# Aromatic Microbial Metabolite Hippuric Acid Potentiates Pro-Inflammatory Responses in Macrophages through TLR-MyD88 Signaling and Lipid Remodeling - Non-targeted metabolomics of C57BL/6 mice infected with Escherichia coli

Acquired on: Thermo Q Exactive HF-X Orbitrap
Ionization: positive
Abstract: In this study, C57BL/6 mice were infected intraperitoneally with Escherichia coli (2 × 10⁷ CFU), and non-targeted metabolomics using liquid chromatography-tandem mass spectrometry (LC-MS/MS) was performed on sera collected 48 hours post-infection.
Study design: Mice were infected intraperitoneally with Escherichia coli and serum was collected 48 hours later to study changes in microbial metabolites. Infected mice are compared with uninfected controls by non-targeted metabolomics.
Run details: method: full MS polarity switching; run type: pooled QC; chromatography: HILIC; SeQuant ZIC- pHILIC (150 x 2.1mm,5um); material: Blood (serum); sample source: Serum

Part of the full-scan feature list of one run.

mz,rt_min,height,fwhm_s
220.1184,3.16,8.4e6,3
118.0865,3.18,1.0e7,29
123.0556,3.27,1.1e7,37
194.0850,3.27,8.3e6,77
220.1184,3.29,6.2e7,7
212.0956,3.29,5.7e7,13
149.0237,3.31,8.2e6,22
104.0709,3.42,1.5e7,26
153.0662,3.44,1.0e7,15
232.1549,3.72,3.4e7,10
202.1806,3.78,2.8e7,11
232.1548,3.80,3.8e7,13
132.0659,3.83,1.2e7,10
135.1019,3.91,1.1e7,44
212.0956,3.96,5.9e7,15
114.0665,3.96,1.4e7,4
135.1019,3.98,1.2e7,12
149.0237,3.98,8.8e6,21
104.0709,4.00,1.7e7,35
212.0955,4.08,5.9e7,8
114.0665,4.09,7.9e7,3
162.0765,4.11,8.8e6,9
114.0665,4.13,1.6e8,4
212.0955,4.15,5.5e7,22
104.0708,4.17,1.6e7,28
114.0664,4.23,2.6e8,3
114.0665,4.30,3.1e8,12
141.0662,4.34,1.0e7,11
151.0968,4.36,8.9e6,31
137.0812,4.39,4.4e7,8
154.1077,4.43,1.2e7,7
254.1410,4.47,9.2e6,16
119.0706,4.49,1.2e7,8
137.0812,4.51,8.6e7,10
154.1078,4.54,2.3e7,12
281.1407,4.54,2.0e7,16
101.0600,4.54,1.6e7,10
135.1019,4.54,1.2e7,30
114.0915,4.54,8.8e6,53
83.0494,4.54,7.8e6,16
137.0812,4.60,8.7e7,10
149.0237,4.62,8.1e6,30
61.0400,4.66,2.2e7,4
104.0709,4.66,1.9e7,16
218.1392,4.67,1.7e7,15
121.0723,4.69,1.3e7,3
151.0969,4.73,8.8e6,19
61.0399,4.75,1.6e8,4
121.0723,4.75,7.7e7,4
218.1392,4.75,1.9e7,4
61.0399,4.77,1.8e8,4
61.0399,4.81,2.3e8,3
102.0665,4.81,9.2e6,8
61.0398,4.82,2.5e8,4
61.0399,4.86,3.3e8,7
61.0399,4.88,3.3e8,4
85.1324,4.88,1.2e7,7
61.0399,4.92,3.6e8,6
102.0665,4.92,1.3e7,11
121.0723,4.94,1.6e8,11
121.0723,4.97,1.8e8,18
85.1324,4.97,2.3e7,8
85.1324,5.01,2.8e7,9
76.0759,5.01,1.1e7,4
61.0399,5.03,3.4e8,17
85.1324,5.07,4.1e7,8
102.0665,5.09,1.1e7,10
212.0956,5.12,2.1e7,11
137.0462,5.12,1.4e7,18
104.0709,5.20,8.3e6,22
85.1324,5.22,7.2e7,8
212.0956,5.24,2.6e7,7
166.0867,5.26,9.7e7,6
76.0759,5.26,2.8e7,7
176.1139,5.26,1.2e7,6
144.1023,5.26,8.8e6,10
120.0811,5.27,4.1e7,3
85.1324,5.31,8.1e7,8
121.0723,5.33,5.6e7,12
76.0759,5.33,2.7e7,6
114.0665,5.33,1.7e7,26
198.0878,5.35,1.1e7,8
144.1023,5.35,9.7e6,10
114.0917,5.35,8.7e6,29
61.0399,5.37,1.5e8,15
85.1324,5.37,9.3e7,7
120.0811,5.37,7.4e7,6
76.0759,5.37,3.0e7,14
149.0237,5.37,7.6e6,11
120.0811,5.39,9.3e7,9
85.1324,5.39,8.6e7,5
189.0874,5.39,7.4e6,7
166.0867,5.41,2.2e8,9
151.0969,5.41,1.0e7,70
85.1324,5.42,9.5e7,6
135.1019,5.42,1.1e7,14
166.0867,5.46,2.4e8,10
171.1132,5.46,8.4e6,9
120.0811,5.48,9.6e7,11
85.1324,5.48,8.6e7,9
103.0545,5.48,8.5e6,17
121.0844,5.48,8.1e6,19
176.1139,5.52,4.3e7,18
167.0900,5.52,2.3e7,5
129.1050,5.52,1.5e7,15
130.0502,5.52,8.3e6,17
212.0956,5.54,4.7e7,20
121.0723,5.54,4.3e7,10
189.0874,5.54,1.5e7,9
198.0878,5.54,1.3e7,11
61.0399,5.56,1.3e8,6
149.0237,5.56,7.6e6,11
204.1235,5.57,1.8e7,6
129.1050,5.57,1.3e7,11
189.0874,5.61,1.5e7,6
130.0502,5.61,8.5e6,6
61.0399,5.63,1.4e8,3
121.0723,5.63,4.4e7,17
118.0865,5.65,1.0e8,3
112.0508,5.65,1.9e7,8
171.1132,5.65,8.9e6,10
118.0866,5.67,1.1e8,6
85.1324,5.67,2.8e7,14
198.0878,5.67,1.3e7,15
61.0400,5.69,1.3e8,6
112.0509,5.72,2.3e7,16
149.0237,5.72,8.2e6,10
189.0874,5.74,1.4e7,7
171.1132,5.74,8.8e6,6
61.0400,5.76,1.2e8,10
204.1235,5.82,2.3e8,9
132.1022,5.82,1.8e7,6
61.0399,5.84,1.2e8,11
85.1325,5.86,1.5e7,10
132.1022,5.89,6.2e7,5
86.0966,5.89,8.2e6,6
104.0709,5.93,2.0e7,28
118.0865,5.95,1.4e9,12
189.0874,5.99,2.2e7,15
86.0966,6.01,3.2e7,7
130.0502,6.01,1.1e7,28
85.0286,6.01,9.8e6,9
118.0839,6.01,9.7e6,13
118.0865,6.04,1.4e9,9
132.1022,6.06,2.8e8,8
194.0850,6.06,1.0e7,11
204.1235,6.08,7.4e8,19
118.0840,6.08,1.0e7,15
85.0286,6.10,1.0e7,10
118.0843,6.10,7.5e6,8
86.0967,6.12,4.9e7,15
189.0875,6.12,1.6e7,18
132.1022,6.14,3.5e8,9
139.1194,6.14,3.5e7,21
118.0865,6.16,1.1e9,8
114.0917,6.17,8.0e6,12
130.0866,6.19,8.3e6,3
104.0709,6.21,3.3e7,17
149.0237,6.21,8.5e6,28
194.0851,6.23,1.6e7,11
61.0400,6.25,2.2e7,3
130.0867,6.25,1.0e7,12
212.0956,6.31,1.6e8,21
92.1105,6.31,7.6e6,17
61.0400,6.32,1.9e7,26
214.0914,6.32,7.9e6,19
141.1139,6.32,7.4e6,7
118.0867,6.34,2.6e8,5
104.0710,6.34,3.3e7,7
135.1019,6.34,9.2e6,36
132.1023,6.38,3.2e8,7
118.0866,6.38,2.7e8,9
86.0967,6.38,7.2e7,6
149.0238,6.40,9.1e6,16
114.0917,6.40,8.9e6,11
141.1138,6.40,7.5e6,8
86.0967,6.42,6.9e7,9
171.1132,6.42,1.6e7,23
139.1195,6.44,5.7e7,9
133.1056,6.44,2.3e7,8
92.1105,6.44,1.4e7,14
132.1023,6.46,3.2e8,10
86.0967,6.46,7.1e7,9
114.0917,6.46,8.2e6,6
194.0851,6.48,1.9e7,17
209.0926,6.48,8.3e6,8
212.0956,6.49,2.0e8,37
248.1497,6.51,2.2e7,16
104.0709,6.53,3.8e7,10
133.0321,6.53,1.1e7,5
139.1194,6.55,3.9e7,7
149.0238,6.55,9.1e6,21
138.0553,6.59,4.9e7,16
114.0917,6.59,8.6e6,10
150.0587,6.63,1.6e8,7
135.1019,6.63,9.0e6,9
194.0850,6.66,1.7e7,17
156.0725,6.68,5.4e7,8
104.0532,6.68,8.7e6,9
150.0587,6.72,2.2e8,18
104.0709,6.72,5.9e7,12
151.0620,6.72,1.2e7,17
133.0321,6.74,3.3e7,7
104.0708,6.76,8.6e7,5
171.1132,6.76,1.5e7,15
61.0399,6.78,1.7e7,6
104.0708,6.83,1.9e8,7
133.0321,6.83,2.4e7,7
61.0400,6.83,1.5e7,9
190.1078,6.83,8.4e6,6
114.0917,6.85,8.7e6,19
104.0708,6.89,1.8e8,5
104.0709,6.93,1.9e8,10
244.0934,6.93,2.2e7,12
261.1451,6.93,8.4e6,8
175.0718,6.93,8.3e6,9
112.0509,6.94,2.8e7,13
188.0712,6.96,1.1e8,6
206.1011,6.96,1.7e7,6
150.0588,7.02,2.5e7,7
205.0977,7.06,2.1e8,15
118.0866,7.06,4.2e7,15
194.0851,7.06,1.4e7,7
171.1133,7.06,1.3e7,92
214.0913,7.06,9.9e6,47
409.1878,7.06,9.5e6,11
188.0711,7.08,1.8e8,11
146.0604,7.08,1.1e7,8
227.0796,7.08,8.2e6,18
135.1020,7.08,7.9e6,12
149.0238,7.11,8.6e6,33
212.0956,7.13,2.2e8,12
130.0866,7.13,1.8e7,6
133.0611,7.13,1.3e7,4
72.0810,7.15,1.2e7,4
148.0972,7.15,8.8e6,11
114.0917,7.17,8.3e6,11
118.0866,7.19,1.8e8,4
130.0867,7.23,2.9e7,12
72.0810,7.23,2.5e7,4
116.0710,7.23,2.0e7,3
118.0866,7.24,3.2e8,4
212.0956,7.24,2.2e8,29
135.1019,7.24,7.4e6,22
133.0612,7.26,9.4e7,4
114.0917,7.26,7.7e6,4
118.0865,7.28,3.7e8,4
116.0710,7.28,1.2e8,3
115.0506,7.28,7.4e7,4
72.0810,7.30,3.3e7,7
124.1004,7.30,2.8e7,7
116.0709,7.32,5.6e8,7
133.0611,7.32,2.2e8,7
122.0847,7.32,5.1e7,4
90.0552,7.32,2.0e7,8
115.0506,7.34,8.3e7,4
70.0654,7.36,8.8e6,6
122.0847,7.39,1.4e8,6
114.0917,7.39,7.4e6,13
116.0709,7.41,7.3e8,7
122.0847,7.45,1.4e8,6
116.0709,7.47,7.9e8,11
122.0847,7.49,1.5e8,10
162.1128,7.49,1.0e7,4
290.1603,7.51,1.3e7,9
104.0709,7.54,3.0e7,9
149.0237,7.54,8.0e6,8
122.0847,7.56,1.1e8,6
162.1128,7.56,5.6e7,3
118.0865,7.56,2.7e7,5
194.0851,7.56,1.2e7,9
146.0816,7.58,1.1e7,10
114.0917,7.60,8.4e6,8
149.0237,7.62,8.4e6,5
162.1129,7.64,5.0e8,4
116.0710,7.66,1.5e8,8
170.0929,7.66,5.5e7,9
169.0362,7.67,2.0e7,6
143.0819,7.67,8.3e6,12
171.1694,7.69,5.3e8,6
189.1239,7.71,2.0e7,10
162.1128,7.75,1.2e9,7
171.1693,7.75,7.0e8,8
192.1088,7.79,8.1e6,3
160.1337,7.81,1.8e8,4
104.0709,7.81,4.7e7,4
165.0550,7.81,1.5e7,4
172.1726,7.82,3.6e7,3
161.1370,7.82,1.5e7,10
163.1162,7.84,5.1e7,6
104.0709,7.88,5.8e7,5
146.1179,7.88,5.4e7,9
161.0925,7.88,1.0e7,10
119.0495,7.88,8.2e6,11
182.0816,7.90,2.2e8,11
212.0956,7.90,2.1e8,51
146.1179,7.90,5.1e7,8
192.1088,7.90,4.0e7,11
136.0761,7.90,3.9e7,8
165.0550,7.90,3.1e7,10
123.0444,7.90,1.7e7,8
194.0851,7.90,1.4e7,11
104.0709,7.92,6.1e7,5
104.0708,7.97,7.2e7,3
166.0537,7.97,2.9e7,10
149.0238,7.99,8.7e6,32
175.1082,8.01,3.0e7,5
122.0815,8.01,1.6e7,11
118.0866,8.03,1.5e7,10
104.0709,8.07,8.9e7,9
259.0930,8.07,1.7e7,9
194.0851,8.07,1.1e7,7
175.1082,8.11,6.9e7,8
122.0815,8.11,2.1e7,9
104.0709,8.14,8.0e7,20
114.0917,8.14,8.6e6,37
234.0776,8.33,7.4e6,12
180.0871,8.35,8.6e6,7
120.0659,8.41,1.1e7,3
203.0532,8.43,4.4e7,12
290.1352,8.43,2.2e7,9
198.0978,8.45,5.2e7,10
180.0871,8.45,1.2e7,10
104.0709,8.46,5.4e7,18
126.0223,8.46,3.3e7,3
121.0690,8.46,9.8e6,4
241.1301,8.52,2.2e7,9
122.0815,8.52,9.5e6,15
74.0603,8.56,1.0e7,7
126.0223,8.58,3.4e8,4
120.0659,8.58,3.2e8,4
102.0553,8.58,3.3e7,10
125.0764,8.59,3.2e7,10
143.0489,8.61,1.8e7,10
126.0223,8.63,3.9e8,9
120.0659,8.63,2.9e8,11
251.0372,8.63,2.5e7,10
132.0770,8.65,5.4e7,3
132.0659,8.65,2.8e7,3
127.0256,8.65,7.8e6,12
258.1106,8.67,9.5e8,10
104.1073,8.67,1.6e7,10
64.5266,8.67,9.7e6,9
133.0803,8.72,7.6e7,4
230.0963,8.74,9.5e7,7
90.0552,8.76,1.4e8,7
132.0672,8.76,8.9e7,7
186.1064,8.76,1.2e7,10
270.1188,8.80,1.0e7,10
132.0813,8.80,1.0e7,12
132.0881,8.80,9.9e6,6
132.0770,8.84,4.2e9,8
133.0803,8.84,2.0e8,7
90.0553,8.84,1.9e8,8
133.0741,8.84,4.8e7,8
114.0666,8.84,1.4e7,11
263.1468,8.84,1.4e7,8
203.0531,8.87,2.0e7,15
132.0892,8.87,1.3e7,9
129.0663,8.87,1.1e7,4
133.0804,8.89,1.9e8,6
132.0802,8.89,2.3e7,7
147.0768,8.93,4.4e7,3
110.0274,8.93,1.4e7,6
130.0503,8.95,4.7e7,3
129.0663,8.95,1.8e7,6
132.0685,8.95,8.6e6,11
84.0447,8.97,2.0e7,3
219.0981,8.97,7.4e6,8
110.0274,8.99,8.4e6,5
84.0447,9.02,1.2e8,4
131.0536,9.04,3.7e7,6
147.0727,9.06,1.2e7,7
132.0771,9.08,6.7e7,7
131.0536,9.08,4.5e7,10
130.0502,9.10,8.7e8,8
147.0767,9.12,2.2e9,11
84.0447,9.12,2.0e8,9
148.0800,9.12,1.3e8,8
148.0738,9.12,1.6e7,8
171.0768,9.12,1.3e7,11
293.1460,9.12,9.3e6,10
131.0536,9.14,5.0e7,6
101.0713,9.14,1.9e7,9
146.0930,9.14,1.2e7,10
102.0553,9.14,9.3e6,15
148.0607,9.15,4.3e7,6
148.0739,9.15,1.3e7,8
169.0588,9.17,9.5e6,15
84.0446,9.19,1.2e8,9
158.1543,9.19,2.4e7,9
148.0607,9.21,4.9e7,6
147.0807,9.21,8.2e6,11
175.0718,9.23,2.6e7,9
104.0709,9.23,2.0e7,12
158.1544,9.27,2.8e7,7
90.0552,9.27,8.0e6,9
133.0611,9.29,4.6e7,7
84.0447,9.29,3.1e7,6
162.0765,9.29,1.5e7,3
